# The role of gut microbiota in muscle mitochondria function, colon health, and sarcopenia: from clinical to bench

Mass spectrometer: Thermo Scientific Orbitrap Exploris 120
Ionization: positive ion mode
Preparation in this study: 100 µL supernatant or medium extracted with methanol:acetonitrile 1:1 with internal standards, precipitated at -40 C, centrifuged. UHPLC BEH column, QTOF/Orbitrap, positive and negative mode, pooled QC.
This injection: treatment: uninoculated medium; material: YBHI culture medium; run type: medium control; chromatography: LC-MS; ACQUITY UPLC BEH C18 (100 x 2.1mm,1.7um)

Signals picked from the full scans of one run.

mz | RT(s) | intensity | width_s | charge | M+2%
345.2 | 211 | 1.4e6 | 3 | - | -
449.3 | 211 | 1.3e6 | 3 | - | -
234.9 | 211 | 7.5e5 | 3 | - | -
336.2 | 211 | 5.5e5 | 4 | - | -
103.0 | 211 | 4.0e5 | 3 | - | -
975.0 | 211 | 3.3e5 | 3 | - | -
748.3 | 211 | 3.2e5 | 4 | - | -
118.1 | 212 | 3.3e6 | 20 | - | -
197.1 | 212 | 3.2e6 | 3 | - | -
249.1 | 212 | 2.6e6 | 3 | - | -
198.1 | 212 | 1.5e6 | 3 | - | -
712.3 | 212 | 1.4e6 | 4 | 1 | 15
203.1 | 212 | 1.1e6 | 4 | - | -
269.1 | 212 | 9.3e5 | 7 | - | -
525.2 | 212 | 8.3e5 | 4 | - | -
1074.5 | 212 | 7.0e5 | 2 | - | -
643.8 | 212 | 5.1e5 | 5 | - | -
953.5 | 212 | 5.0e5 | 3 | - | -
287.1 | 212 | 3.8e5 | 5 | - | -
772.4 | 212 | 3.7e5 | 3 | - | -
1115.1 | 212 | 3.4e5 | 4 | - | -
74.3 | 212 | 2.9e5 | 3 | - | -
850.4 | 212 | 2.8e5 | 4 | - | -
660.3 | 212 | 2.7e5 | 9 | - | -
417.1 | 213 | 2.6e6 | 3 | 1 | -
463.3 | 213 | 2.4e6 | 3 | 1 | -
175.1 | 213 | 2.4e6 | 3 | - | -
354.2 | 213 | 2.0e6 | 4 | - | -
1052.5 | 213 | 1.8e6 | 3 | 1 | -
546.3 | 213 | 1.8e6 | 3 | - | -
568.2 | 213 | 1.2e6 | 3 | - | -
340.1 | 213 | 1.2e6 | 5 | - | -
352.2 | 213 | 9.4e5 | 4 | - | -
393.2 | 213 | 7.6e5 | 3 | - | -
316.2 | 213 | 7.2e5 | 3 | - | -
300.2 | 213 | 6.0e5 | 4 | - | -
717.3 | 213 | 5.9e5 | 3 | 1 | -
439.1 | 213 | 5.2e5 | 3 | - | -
982.5 | 213 | 4.6e5 | 3 | - | -
181.1 | 213 | 4.3e5 | 3 | - | -
